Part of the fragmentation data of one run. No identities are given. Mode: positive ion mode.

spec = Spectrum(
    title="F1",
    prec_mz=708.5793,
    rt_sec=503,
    peak_list={130.0618: 11, 222.1193: 9, 236.1344: 13, 439.1989: 13, 446.3452: 33, 470.3453: 8, 474.3750: 15, 475.3789: 7, 484.3574: 15, 495.2641: 48, 496.2637: 20, 551.3274: 62, 552.3317: 22, 607.3878: 74, 608.3923: 22, 663.4537: 38, 664.4590: 30, 708.5803: 100}
)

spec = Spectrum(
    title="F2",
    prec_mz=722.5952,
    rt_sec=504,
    peak_list={120.9427: 2, 144.0789: 3, 236.1340: 14, 442.3495: 7, 460.3593: 42, 461.3634: 12, 480.3663: 4, 498.3754: 15, 499.3771: 5, 601.5193: 6, 607.3887: 2, 621.4873: 4, 622.4897: 2, 623.4990: 8, 624.5066: 2, 685.4364: 15, 686.4418: 5, 722.5946: 100}
)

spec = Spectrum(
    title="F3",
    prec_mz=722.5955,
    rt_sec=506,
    peak_list={120.9418: 3, 236.1341: 13, 442.3484: 7, 460.3590: 43, 461.3614: 12, 480.3635: 4, 495.2629: 3, 498.3765: 15, 499.3750: 4, 551.3276: 3, 601.5193: 5, 607.3900: 3, 621.4859: 3, 623.5020: 7, 624.5021: 3, 685.4352: 25, 686.4433: 9, 722.5950: 100}
)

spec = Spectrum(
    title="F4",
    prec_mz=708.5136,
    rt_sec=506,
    peak_list={130.0650: 5, 222.1183: 5, 439.1987: 15, 446.3450: 14, 474.3730: 7, 484.3584: 6, 495.2622: 73, 496.2660: 29, 551.3270: 95, 552.3283: 39, 553.3329: 6, 607.3915: 100, 608.3949: 42, 609.3982: 11, 663.4548: 73, 664.4575: 33, 665.4584: 8, 708.5140: 5}
)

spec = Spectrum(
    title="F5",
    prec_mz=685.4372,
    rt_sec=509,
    peak_list={683.4377: 2, 685.4366: 100}
)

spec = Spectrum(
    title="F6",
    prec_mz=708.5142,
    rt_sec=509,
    peak_list={130.0616: 3, 439.1982: 13, 440.2038: 4, 446.3435: 5, 474.3736: 3, 495.2635: 81, 496.2664: 27, 497.2700: 4, 551.3268: 100, 552.3300: 40, 553.3364: 5, 607.3909: 91, 608.3943: 46, 609.3962: 9, 663.4537: 75, 664.4584: 41, 665.4630: 8}
)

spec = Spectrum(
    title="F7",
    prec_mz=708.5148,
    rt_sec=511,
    peak_list={130.0626: 4, 439.2002: 17, 440.2034: 5, 446.3414: 6, 474.3765: 3, 484.3588: 3, 495.2633: 97, 496.2665: 30, 497.2739: 4, 551.3275: 96, 552.3310: 38, 553.3325: 6, 607.3907: 100, 608.3942: 44, 609.3954: 7, 663.4543: 72, 664.4603: 34, 665.4608: 9}
)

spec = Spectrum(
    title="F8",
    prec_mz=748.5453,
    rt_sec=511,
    peak_list={86.0681: 100, 87.0714: 8, 484.3579: 9, 495.2645: 10, 551.3301: 6, 607.3889: 12, 657.5098: 32, 658.5120: 95, 659.5146: 20, 660.5142: 5, 663.4499: 10, 671.5444: 22, 672.5514: 4, 685.4429: 5, 744.5899: 6, 745.4678: 12, 745.5794: 65, 746.5872: 27}
)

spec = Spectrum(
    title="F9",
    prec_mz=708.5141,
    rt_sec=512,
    peak_list={130.0624: 12, 222.1155: 7, 236.1349: 9, 439.2007: 20, 446.3413: 23, 447.3433: 7, 474.3758: 9, 484.3592: 9, 495.2619: 80, 496.2674: 25, 551.3267: 93, 552.3305: 29, 553.3308: 7, 607.3907: 100, 608.3958: 35, 663.4539: 71, 664.4559: 38, 665.4581: 9}
)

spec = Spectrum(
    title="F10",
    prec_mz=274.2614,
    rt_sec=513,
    peak_list={88.0471: 8, 91.0255: 7, 102.0640: 12, 106.0604: 6, 133.9077: 7, 184.9563: 6, 191.0797: 6, 204.0729: 5, 215.0237: 5, 218.0977: 7, 254.2359: 8, 256.2494: 17, 272.1334: 7, 272.2283: 7, 274.2606: 100}
)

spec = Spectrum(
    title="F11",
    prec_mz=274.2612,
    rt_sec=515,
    peak_list={70.0339: 6, 88.0479: 11, 106.0602: 7, 129.0463: 5, 132.9650: 4, 148.0640: 5, 184.9608: 9, 191.0665: 10, 216.0953: 5, 230.1289: 5, 256.2517: 24, 274.2617: 100}
)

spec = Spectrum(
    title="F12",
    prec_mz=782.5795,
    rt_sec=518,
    peak_list={184.0544: 100, 185.0587: 6, 695.5230: 17, 696.5273: 8, 708.5568: 3, 782.5834: 13}
)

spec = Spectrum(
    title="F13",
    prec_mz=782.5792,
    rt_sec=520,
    peak_list={184.0544: 100, 185.0568: 4, 695.5224: 18, 696.5286: 9, 708.5527: 3, 722.5944: 3, 782.5858: 14}
)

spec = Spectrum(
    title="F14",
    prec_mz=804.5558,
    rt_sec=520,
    peak_list={86.0691: 14, 146.9600: 100, 465.2303: 6, 599.5016: 33, 600.5058: 10, 621.4844: 98, 622.4890: 49, 623.4877: 10, 657.5093: 9, 717.4380: 7, 744.5668: 8, 745.4830: 73, 745.5848: 7, 746.4847: 30, 747.4839: 7, 765.4445: 9, 802.6259: 16, 804.5532: 93}
)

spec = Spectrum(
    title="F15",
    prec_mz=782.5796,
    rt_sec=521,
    peak_list={184.0549: 100, 185.0588: 6, 695.5242: 17, 696.5289: 7, 722.5944: 4, 782.5872: 14}
)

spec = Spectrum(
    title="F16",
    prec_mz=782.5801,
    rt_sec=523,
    peak_list={184.0546: 100, 185.0590: 5, 695.5214: 18, 696.5275: 9, 722.5966: 4, 782.5862: 13}
)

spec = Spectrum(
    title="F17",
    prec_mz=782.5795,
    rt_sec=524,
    peak_list={184.0546: 100, 185.0574: 6, 695.5229: 16, 696.5257: 8, 722.5922: 5, 782.5839: 16}
)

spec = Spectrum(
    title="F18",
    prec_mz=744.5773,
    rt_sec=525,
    peak_list={305.2348: 3, 461.1992: 11, 462.2039: 3, 657.5090: 100, 658.5128: 47, 659.5114: 9, 670.5378: 17, 671.5441: 7, 741.4516: 11, 742.4476: 9, 744.5767: 64}
)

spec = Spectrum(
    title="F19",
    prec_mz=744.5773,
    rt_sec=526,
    peak_list={377.2663: 3, 415.2758: 3, 461.1989: 12, 615.4912: 3, 657.5084: 100, 658.5101: 37, 659.5167: 9, 660.5121: 3, 670.5359: 13, 671.5403: 9, 741.4462: 12, 742.4508: 6, 744.5778: 58}
)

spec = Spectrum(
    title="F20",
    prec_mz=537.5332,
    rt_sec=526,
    peak_list={162.0295: 3, 176.0452: 4, 184.9602: 8, 251.1072: 4, 281.2810: 13, 282.2674: 100, 283.2727: 17, 299.2945: 24, 300.3014: 3, 535.3031: 4, 537.5320: 4}
)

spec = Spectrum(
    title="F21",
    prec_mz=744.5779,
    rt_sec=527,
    peak_list={142.9245: 3, 461.1965: 11, 657.5081: 100, 658.5106: 45, 659.5154: 11, 670.5382: 19, 671.5418: 8, 741.4504: 11, 742.4526: 4, 744.5758: 60}
)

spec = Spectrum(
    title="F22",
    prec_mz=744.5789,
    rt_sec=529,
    peak_list={377.2577: 4, 379.2755: 3, 415.2734: 4, 461.2023: 9, 615.4951: 5, 657.5056: 100, 658.5093: 43, 659.5150: 10, 670.5375: 14, 671.5485: 10, 741.4478: 10, 742.4462: 8, 744.5766: 52}
)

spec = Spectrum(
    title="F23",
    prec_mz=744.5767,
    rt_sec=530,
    peak_list={86.0695: 4, 415.2788: 4, 461.1999: 10, 463.2155: 4, 484.3620: 3, 657.5066: 100, 658.5102: 49, 659.5140: 8, 670.5399: 18, 671.5389: 8, 685.5001: 4, 741.4509: 9, 742.4481: 5, 744.5768: 61}
)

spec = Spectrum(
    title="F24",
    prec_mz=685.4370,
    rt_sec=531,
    peak_list={120.9417: 3, 176.0456: 9, 184.9595: 4, 200.9573: 4, 264.2552: 7, 270.2785: 3, 282.2662: 14, 283.2709: 7, 437.1862: 3, 615.4952: 13, 616.4932: 6, 648.6298: 5, 666.6333: 12, 667.6343: 3, 683.4332: 45, 683.6033: 3, 683.6461: 4, 685.4376: 100}
)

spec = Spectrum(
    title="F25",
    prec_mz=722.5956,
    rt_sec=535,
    peak_list={120.9414: 2, 144.0798: 3, 236.1348: 17, 237.1385: 2, 442.3487: 6, 443.3514: 2, 460.3594: 36, 461.3628: 11, 462.3652: 2, 480.3651: 5, 498.3767: 16, 499.3787: 5, 601.5148: 2, 621.4834: 2, 623.5003: 3, 685.4376: 3, 686.4417: 1, 722.5954: 100}
)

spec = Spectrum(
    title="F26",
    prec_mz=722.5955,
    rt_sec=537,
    peak_list={144.0804: 3, 236.1342: 16, 237.1372: 2, 442.3492: 5, 443.3546: 1, 460.3593: 42, 461.3633: 12, 462.3636: 1, 480.3648: 4, 481.3686: 2, 498.3766: 17, 499.3802: 4, 601.5184: 2, 621.4859: 2, 623.5014: 4, 685.4443: 2, 719.4624: 2, 722.5961: 100}
)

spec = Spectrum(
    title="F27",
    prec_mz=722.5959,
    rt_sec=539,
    peak_list={144.0800: 2, 162.0911: 2, 236.1344: 17, 237.1411: 2, 442.3489: 5, 443.3513: 2, 460.3587: 39, 461.3623: 11, 462.3639: 2, 480.3637: 5, 481.3687: 1, 498.3769: 15, 499.3773: 4, 601.5209: 2, 621.4836: 1, 623.5004: 3, 624.5077: 1, 722.5949: 100}
)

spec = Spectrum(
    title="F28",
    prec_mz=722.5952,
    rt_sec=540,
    peak_list={120.9412: 2, 144.0805: 2, 236.1355: 14, 237.1396: 2, 442.3488: 6, 443.3504: 2, 460.3595: 40, 461.3615: 11, 462.3664: 2, 480.3658: 4, 481.3701: 1, 498.3754: 16, 499.3817: 5, 601.5208: 2, 621.4842: 2, 623.4998: 3, 685.4368: 1, 722.5953: 100}
)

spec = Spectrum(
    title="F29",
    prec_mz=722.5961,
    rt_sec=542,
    peak_list={120.9414: 1, 144.0795: 2, 236.1343: 16, 237.1366: 2, 442.3476: 5, 443.3508: 2, 460.3581: 38, 461.3628: 12, 462.3651: 2, 480.3651: 5, 481.3673: 2, 498.3758: 15, 499.3806: 5, 601.5193: 2, 621.4825: 2, 623.5026: 3, 722.5949: 100}
)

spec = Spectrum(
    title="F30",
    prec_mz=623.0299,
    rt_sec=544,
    peak_list={289.9308: 8, 289.9959: 5, 290.9158: 5, 331.9437: 10, 353.9451: 7, 393.9648: 15, 413.9700: 15, 415.9652: 8, 455.9867: 14, 475.9854: 19, 477.9888: 20, 540.0046: 88, 541.0096: 6, 558.0129: 25, 620.4385: 7, 621.4047: 9, 621.4466: 5, 623.0302: 100}
)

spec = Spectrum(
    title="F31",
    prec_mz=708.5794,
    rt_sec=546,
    peak_list={84.0524: 20, 102.0292: 9, 130.0633: 22, 222.1161: 19, 400.3336: 6, 446.3399: 50, 447.3469: 15, 470.3477: 7, 474.3806: 12, 484.3586: 24, 495.2628: 7, 551.3256: 11, 552.3417: 7, 564.5043: 9, 607.3893: 17, 706.4759: 5, 706.6392: 10, 708.5746: 100}
)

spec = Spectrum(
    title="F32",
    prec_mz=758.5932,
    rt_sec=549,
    peak_list={184.0554: 24, 236.1352: 3, 239.2221: 6, 263.2225: 3, 313.2631: 4, 337.2655: 6, 350.2604: 4, 480.3683: 3, 498.3759: 16, 499.3769: 4, 575.5027: 100, 576.5057: 37, 577.5076: 5, 671.5234: 38, 672.5259: 16, 673.5292: 4, 684.5561: 5, 758.5930: 24}
)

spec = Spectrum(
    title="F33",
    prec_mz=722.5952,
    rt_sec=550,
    peak_list={144.0805: 2, 236.1347: 16, 237.1379: 1, 442.3481: 7, 443.3514: 2, 460.3589: 40, 461.3622: 11, 462.3671: 2, 480.3642: 5, 481.3684: 1, 498.3759: 15, 499.3792: 6, 601.5167: 2, 623.5006: 2, 722.5952: 100}
)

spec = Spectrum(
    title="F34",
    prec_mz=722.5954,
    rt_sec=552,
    peak_list={144.0796: 2, 236.1347: 15, 237.1371: 2, 442.3487: 6, 443.3498: 2, 460.3589: 39, 461.3622: 11, 462.3650: 2, 480.3642: 5, 481.3706: 1, 498.3756: 15, 499.3795: 4, 500.3825: 1, 623.4992: 1, 722.5948: 100}
)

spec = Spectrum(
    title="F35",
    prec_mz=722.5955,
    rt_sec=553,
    peak_list={144.0799: 2, 236.1343: 16, 237.1375: 2, 442.3484: 7, 443.3523: 2, 460.3591: 42, 461.3631: 11, 462.3647: 2, 480.3638: 5, 481.3679: 1, 498.3766: 16, 499.3806: 5, 722.5950: 100}
)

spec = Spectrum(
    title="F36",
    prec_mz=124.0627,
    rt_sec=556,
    peak_list={80.0216: 4, 83.0317: 36, 84.0346: 4, 95.0312: 4, 96.0542: 4, 106.0388: 8, 107.0443: 11, 108.0415: 5, 121.0619: 7, 122.0660: 4, 124.0630: 100}
)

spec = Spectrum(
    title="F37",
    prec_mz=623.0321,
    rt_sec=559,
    peak_list={289.9283: 4, 331.9457: 8, 351.9529: 7, 353.9494: 4, 393.9633: 19, 413.9700: 8, 415.9677: 8, 455.9827: 17, 457.9743: 4, 475.9897: 18, 477.9859: 31, 540.0032: 73, 541.0126: 7, 558.0164: 23, 559.0182: 4, 623.0322: 100}
)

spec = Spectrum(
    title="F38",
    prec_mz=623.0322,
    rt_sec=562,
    peak_list={289.9318: 6, 331.9463: 9, 351.9521: 5, 353.9484: 4, 393.9639: 16, 413.9725: 10, 415.9681: 13, 455.9837: 12, 457.9775: 5, 475.9903: 17, 477.9871: 30, 540.0027: 77, 541.0042: 9, 558.0159: 30, 623.0317: 100}
)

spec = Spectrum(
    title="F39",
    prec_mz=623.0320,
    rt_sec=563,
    peak_list={289.9294: 5, 331.9460: 7, 351.9523: 5, 393.9639: 17, 395.9628: 4, 413.9712: 9, 415.9652: 12, 455.9818: 12, 457.9806: 5, 475.9892: 15, 477.9848: 31, 540.0044: 79, 541.0043: 8, 558.0159: 25, 623.0317: 100}
)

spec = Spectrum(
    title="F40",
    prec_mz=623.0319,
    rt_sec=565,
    peak_list={269.9236: 4, 289.9320: 5, 291.9272: 5, 331.9441: 10, 351.9518: 6, 353.9460: 5, 393.9644: 19, 413.9681: 11, 415.9654: 10, 455.9842: 17, 457.9785: 7, 475.9909: 19, 477.9860: 35, 478.9794: 4, 540.0037: 89, 541.0083: 8, 558.0153: 28, 623.0314: 100}
)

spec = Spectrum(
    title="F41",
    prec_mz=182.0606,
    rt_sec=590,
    peak_list={56.9120: 8, 69.0025: 6, 72.9061: 5, 95.9464: 6, 96.9103: 7, 97.9418: 100, 97.9650: 4, 98.9426: 6, 100.9034: 5, 113.9386: 41, 115.9550: 9, 118.9180: 17, 128.9151: 7, 129.9559: 5, 131.9543: 18, 136.9323: 5, 141.9353: 27, 159.9475: 8}
)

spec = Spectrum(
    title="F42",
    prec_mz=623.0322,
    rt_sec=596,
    peak_list={289.9321: 5, 290.9149: 4, 331.9453: 10, 351.9527: 6, 353.9479: 4, 393.9643: 17, 395.9590: 4, 413.9707: 11, 415.9659: 13, 455.9825: 17, 457.9767: 4, 475.9895: 19, 477.9857: 31, 540.0042: 83, 541.0055: 11, 558.0155: 26, 623.0319: 100}
)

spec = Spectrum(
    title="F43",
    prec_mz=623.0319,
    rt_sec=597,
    peak_list={289.9315: 8, 291.9261: 4, 331.9448: 11, 351.9512: 7, 353.9474: 4, 393.9640: 21, 413.9703: 12, 415.9661: 12, 455.9827: 15, 457.9786: 6, 475.9908: 19, 477.9856: 33, 540.0045: 92, 541.0087: 9, 558.0156: 32, 623.0319: 100}
)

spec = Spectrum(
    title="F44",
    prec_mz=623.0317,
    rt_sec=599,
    peak_list={269.9262: 4, 289.9316: 5, 290.9154: 4, 291.9272: 4, 331.9438: 10, 351.9517: 8, 393.9650: 18, 413.9695: 12, 415.9670: 12, 455.9832: 20, 457.9798: 4, 475.9901: 19, 477.9849: 37, 540.0043: 92, 541.0080: 9, 558.0145: 31, 623.0326: 100}
)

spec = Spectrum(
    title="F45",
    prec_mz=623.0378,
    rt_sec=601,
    peak_list={269.9281: 4, 289.9348: 6, 331.9475: 10, 351.9552: 8, 353.9511: 4, 393.9673: 20, 395.9637: 4, 413.9754: 10, 415.9712: 13, 455.9879: 17, 457.9843: 7, 475.9942: 22, 477.9896: 35, 478.9875: 4, 540.0094: 92, 541.0148: 9, 558.0192: 29, 623.0379: 100}
)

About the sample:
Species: Fistulina hepatica
Acquired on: impact HD
Extract: methanol
Setting: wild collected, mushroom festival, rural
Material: mushroom fruiting body tissue
Title: Mount Pisgah Mushrooms 2019 Samples
Keywords: Mushrooms, Mount Pisgah
